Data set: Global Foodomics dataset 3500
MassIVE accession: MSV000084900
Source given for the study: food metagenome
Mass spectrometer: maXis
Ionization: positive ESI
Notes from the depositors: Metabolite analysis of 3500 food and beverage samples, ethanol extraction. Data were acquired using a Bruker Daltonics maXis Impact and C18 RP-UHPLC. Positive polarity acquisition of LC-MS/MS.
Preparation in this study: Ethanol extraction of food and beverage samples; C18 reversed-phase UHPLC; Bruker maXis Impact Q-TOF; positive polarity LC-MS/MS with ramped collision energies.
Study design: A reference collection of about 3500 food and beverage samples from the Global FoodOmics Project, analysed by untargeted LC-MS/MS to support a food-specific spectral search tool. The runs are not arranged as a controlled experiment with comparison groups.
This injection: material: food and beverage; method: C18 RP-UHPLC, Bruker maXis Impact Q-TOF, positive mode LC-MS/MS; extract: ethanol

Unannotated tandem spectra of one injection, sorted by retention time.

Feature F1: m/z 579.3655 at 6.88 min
strong (>30%): 271.1660 301.1757
medium (5-30%): 272.1717 302.1822 319.1876 320.1921

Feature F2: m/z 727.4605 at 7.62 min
strong (>30%): 727.4611
medium (5-30%): 184.0710 391.2483 392.2576

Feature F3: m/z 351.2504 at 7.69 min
strong (>30%): 351.2508
medium (5-30%): 116.9855
weak (<5%): 98.9735

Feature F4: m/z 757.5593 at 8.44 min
strong (>30%): 401.2661
medium (5-30%): 184.0733 379.2818 402.2699
weak (<5%): 125.0213 377.2663 380.2852 403.2732

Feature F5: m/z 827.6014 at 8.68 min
strong (>30%): 447.3079
medium (5-30%): 403.2817 404.2856 448.3112
weak (<5%): 405.2875 449.3134

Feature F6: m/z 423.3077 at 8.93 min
strong (>30%): 423.3076
medium (5-30%): 363.2879 421.2944
weak (<5%): 321.2801 421.2282

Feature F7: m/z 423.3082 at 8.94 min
strong (>30%): 423.3086
medium (5-30%): 421.2940
weak (<5%): 97.1004 321.2753 363.2872

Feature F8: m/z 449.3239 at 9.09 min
strong (>30%): 449.3246
medium (5-30%): 405.2390
weak (<5%): 309.1834 327.1939 389.2976 447.3073

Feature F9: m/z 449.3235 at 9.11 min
strong (>30%): 449.3214
medium (5-30%): 405.2356 447.3016

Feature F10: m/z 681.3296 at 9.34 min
strong (>30%): 607.2914 608.3002 681.3314
medium (5-30%): 507.2379 609.3007 621.3040 653.3110
weak (<5%): 580.2739 622.3054

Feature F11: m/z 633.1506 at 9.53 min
strong (>30%): 633.1497
medium (5-30%): 223.0609 285.0081 286.0096 299.0628 301.0581 355.0696 356.0697 357.0683
weak (<5%): 167.0572 224.0650 225.0564 287.0081 300.0631 302.0572 358.0581 359.0288 360.0252 361.0282 371.1023 373.0963 374.0951

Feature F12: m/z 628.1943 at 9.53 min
strong (>30%): 223.0629 285.0089 299.0621 355.0697 356.0702
medium (5-30%): 73.0465 167.0548 224.0630 225.0421 226.0472 281.0505 286.0086 297.0806 300.0621 301.0609 357.0673 359.0270 360.0297 371.1005 372.1033 373.0874 429.0887

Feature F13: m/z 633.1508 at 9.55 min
strong (>30%): 633.1471
medium (5-30%): 223.0594 224.0675 225.0452 285.0114 287.0078 299.0635 300.0574 301.0598 355.0689 356.0622 357.0675 358.0697 361.0241
weak (<5%): 73.0470 277.1772 360.0321 373.0973 431.0905

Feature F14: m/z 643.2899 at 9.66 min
strong (>30%): 643.2899
medium (5-30%): 599.4311
weak (<5%): 539.2535 600.4310 640.4107 641.4202

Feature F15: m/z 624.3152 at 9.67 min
strong (>30%): 621.3076 622.3108
medium (5-30%): 561.2861 562.2894 622.0283
weak (<5%): 459.2177 460.2240 461.2328 533.2558 563.2916 593.2767 594.2813 624.3163

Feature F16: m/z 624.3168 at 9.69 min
strong (>30%): 621.3075 622.3106
medium (5-30%): 561.2865 562.2897 622.0286
weak (<5%): 460.2246 461.2326 533.2560 540.0073 563.2928 593.2770 594.2809 624.3168

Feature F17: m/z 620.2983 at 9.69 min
strong (>30%): 561.2864 562.2892
medium (5-30%): 460.2244 461.2317 533.2545 540.0065 563.2928 593.2773 594.2792
weak (<5%): 447.2203 459.2158 462.2365 473.2339 477.9897 487.2497 505.2240 515.2446 534.2602 558.0189 575.2651 589.2814 592.2679

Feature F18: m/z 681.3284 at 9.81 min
strong (>30%): 594.3199 595.3222 622.2003 681.3298
medium (5-30%): 493.2607 494.1559 520.1317 521.1364 521.2872 522.1455 565.2793 575.2582 576.2734 579.3027 593.3141 596.3281 621.3084 623.1978 624.2050 625.1974 635.2842 636.3029

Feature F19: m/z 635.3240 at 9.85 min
strong (>30%): 635.3227
medium (5-30%): 561.2869 562.2888 563.2987
weak (<5%): 447.2181 459.2158 460.2256 461.2321 462.2407 473.2353 487.2467 519.2405 533.2484 534.2619 535.2812 564.3037 589.2829 590.2839 607.2889 608.3002

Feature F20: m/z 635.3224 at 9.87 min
strong (>30%): 635.3234
medium (5-30%): 561.2870 562.2924 563.3017
weak (<5%): 137.0610 145.0262 162.9069 177.0525 459.2195 460.2261 461.2360 462.2373 533.2518 534.2589 564.3057 565.3072 589.2841 607.2966 608.3104

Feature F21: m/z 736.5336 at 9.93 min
strong (>30%): 736.5343
medium (5-30%): 184.0725
weak (<5%): 185.0746 186.0776 282.2787 300.2893 482.3055 536.5004 554.5101 555.5191 572.5266

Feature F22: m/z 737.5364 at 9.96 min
strong (>30%): 737.5375
medium (5-30%): 184.0739
weak (<5%): 185.0748

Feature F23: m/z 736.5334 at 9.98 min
strong (>30%): 736.5356
medium (5-30%): 184.0730
weak (<5%): 124.9978 164.0103 185.0743 186.0782 482.3143 574.4785 733.5256

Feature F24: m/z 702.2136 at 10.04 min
strong (>30%): 223.0639 285.0074 299.0608 339.2892 355.0692 356.0703 359.0295 371.1008
medium (5-30%): 167.0549 184.0733 224.0619 225.0439 281.0504 286.0086 297.0806 300.0620 357.0664 358.0669 360.0298 372.1036 429.0909 430.0909

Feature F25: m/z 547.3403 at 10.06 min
strong (>30%): 269.1514
medium (5-30%): 270.1541 547.3406

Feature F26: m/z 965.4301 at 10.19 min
strong (>30%): 797.5211 798.5221
medium (5-30%): 519.2950 799.5256
weak (<5%): 195.0866

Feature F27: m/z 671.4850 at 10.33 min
strong (>30%): 542.3942 583.3959 653.4798 671.4851
medium (5-30%): 223.1318 263.1582 337.2701 418.2711 431.2751 445.2921 487.3445 488.3415 531.3578 541.3732 555.3969 574.3810 575.4979 584.4018 585.4048 613.4860 654.4827 669.9332

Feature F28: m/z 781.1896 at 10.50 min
strong (>30%): 184.0723 781.1884
medium (5-30%): 223.0630 299.0611 300.0626 301.0565 355.0704 356.0706 357.0677 359.0290 360.0269 361.0283
weak (<5%): 225.0486 285.0103 286.0082 287.0056 358.0689 371.1036 372.1000 373.0988 430.0901 431.0894

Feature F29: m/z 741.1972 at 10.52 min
strong (>30%): 149.0451 167.0565 184.0728 239.0932 299.0601 359.0293
medium (5-30%): 165.0762 225.0448 240.0923 262.2539 281.0527 300.0620 301.0566 341.0174 344.9747 355.0714 360.0261 361.0248 415.0401 417.0284 429.0890 504.1049

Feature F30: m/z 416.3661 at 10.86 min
strong (>30%): 151.0750
medium (5-30%): 150.0680 152.0780 177.0927 191.1073 416.3657
weak (<5%): 123.0792 153.0540 164.0822 165.0918

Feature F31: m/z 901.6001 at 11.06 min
strong (>30%): 901.5988
weak (<5%): 417.2501 475.2835 533.3355 591.3801 707.4492 823.5407 899.6270

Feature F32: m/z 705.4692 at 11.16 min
strong (>30%): 637.4822 638.4807
medium (5-30%): 607.3894 639.4850
weak (<5%): 495.2665 663.4558 702.5402 703.5421

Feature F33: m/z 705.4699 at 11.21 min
strong (>30%): 637.4793 638.4877
medium (5-30%): 495.2668 551.3257 552.3348 639.4860 703.5172
weak (<5%): 663.4489

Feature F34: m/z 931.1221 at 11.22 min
strong (>30%): 931.1227
weak (<5%): 99.0801 417.2430 475.2931 533.3259 591.3776 637.4834 638.4910 649.4063 707.4482 765.4851 803.5593 823.5350 861.4653 862.4779 928.1360 928.6457

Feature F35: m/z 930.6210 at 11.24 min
strong (>30%): 930.6185
weak (<5%): 87.0423 99.0809 157.1230 164.0101 475.2829 533.3262 591.3677 637.4839 638.4827 649.4077 707.4833 763.5034 765.5070 803.5594 823.5600 861.4706 862.4784 863.4812 907.6149 928.1465 928.6499

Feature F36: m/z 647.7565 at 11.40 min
strong (>30%): 647.7584
medium (5-30%): 587.4613 632.0818 632.4151 632.7557

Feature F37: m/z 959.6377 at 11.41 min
strong (>30%): 959.6411
medium (5-30%): 957.6666
weak (<5%): 99.0811 417.2492 475.2876 591.3722 649.4095 765.5129 957.1553

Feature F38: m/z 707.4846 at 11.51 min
strong (>30%): 639.4973 640.4993
medium (5-30%): 641.5035
weak (<5%): 90.9770 325.2096 495.2561 607.4019 639.3857 642.5144 663.4615 664.4508 705.5472

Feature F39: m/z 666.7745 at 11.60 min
strong (>30%): 666.7700
medium (5-30%): 651.4380 664.4877

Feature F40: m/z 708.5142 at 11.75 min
strong (>30%): 495.2647 496.2705 551.3306 552.3340 607.3907 608.3961 663.4546 664.4594
medium (5-30%): 553.3402 639.5048 665.4579 705.8019 708.5206
weak (<5%): 439.2043 440.2059 497.2803 551.2493 608.3328 609.3944 663.3322 705.4567

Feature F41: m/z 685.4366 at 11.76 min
strong (>30%): 685.4371
weak (<5%): 683.5302

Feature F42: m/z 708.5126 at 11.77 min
strong (>30%): 495.2673 551.3285 552.3315 607.3918 608.3961 663.4539 664.4595
medium (5-30%): 439.2043 496.2697 609.3978 665.4562
weak (<5%): 383.1343 440.1997 495.1803 497.2707 553.3350 607.2837 666.4648 686.1215 705.4720 706.1219 708.5164

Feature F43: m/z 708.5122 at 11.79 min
strong (>30%): 495.2658 551.3281 552.3317 607.3915 608.3950 663.4551 664.4577
medium (5-30%): 439.2018 496.2708 553.3350 609.3993 665.4608
weak (<5%): 383.1345 440.2089 497.2738 554.3413 607.3003 610.3943 666.4623 686.7845 705.4628 708.5096

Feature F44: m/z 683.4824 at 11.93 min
strong (>30%): 615.4963 616.5007
medium (5-30%): 617.5059
weak (<5%): 90.9765 299.1928 327.2242 551.3291 618.5074 663.4659

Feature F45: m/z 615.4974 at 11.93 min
strong (>30%): 615.4952
weak (<5%): 559.5178

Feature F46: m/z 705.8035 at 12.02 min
strong (>30%): 641.5112 705.8015
medium (5-30%): 642.5143
weak (<5%): 90.9761 495.2608 510.3214 551.3301 607.3930 643.5156 663.4589 664.4431 690.1314 703.4946

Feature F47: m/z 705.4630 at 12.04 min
strong (>30%): 641.5120 642.5157 705.4636
medium (5-30%): 551.3298 607.3871
weak (<5%): 90.9758 495.2651 663.4568 664.4501 690.1295 690.4545 690.7955

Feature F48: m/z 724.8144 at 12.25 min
strong (>30%): 685.4402 686.4431 724.8145
medium (5-30%): 423.2584 649.4083 687.4445 709.4761 709.8114 710.1437

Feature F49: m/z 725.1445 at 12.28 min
strong (>30%): 685.4345 725.1430
medium (5-30%): 148.9972 475.2887 686.4418 709.4800 709.8094
weak (<5%): 423.2715 452.2878 710.4860

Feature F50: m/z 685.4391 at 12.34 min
strong (>30%): 685.4374
medium (5-30%): 683.4366

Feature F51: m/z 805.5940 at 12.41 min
strong (>30%): 805.5978
medium (5-30%): 207.0975 525.3513 526.3608
weak (<5%): 599.5057 803.5884

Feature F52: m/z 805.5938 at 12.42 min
strong (>30%): 805.5963
medium (5-30%): 525.3557 526.3616 599.5045 621.4794 803.5966
weak (<5%): 207.0997 503.3746 600.4999 639.5396

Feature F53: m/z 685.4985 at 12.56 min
strong (>30%): 617.5110 618.5143
medium (5-30%): 90.9765 619.5143
weak (<5%): 301.2125 327.2258 682.5798 683.4288

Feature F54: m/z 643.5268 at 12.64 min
strong (>30%): 643.5263
weak (<5%): 640.4097
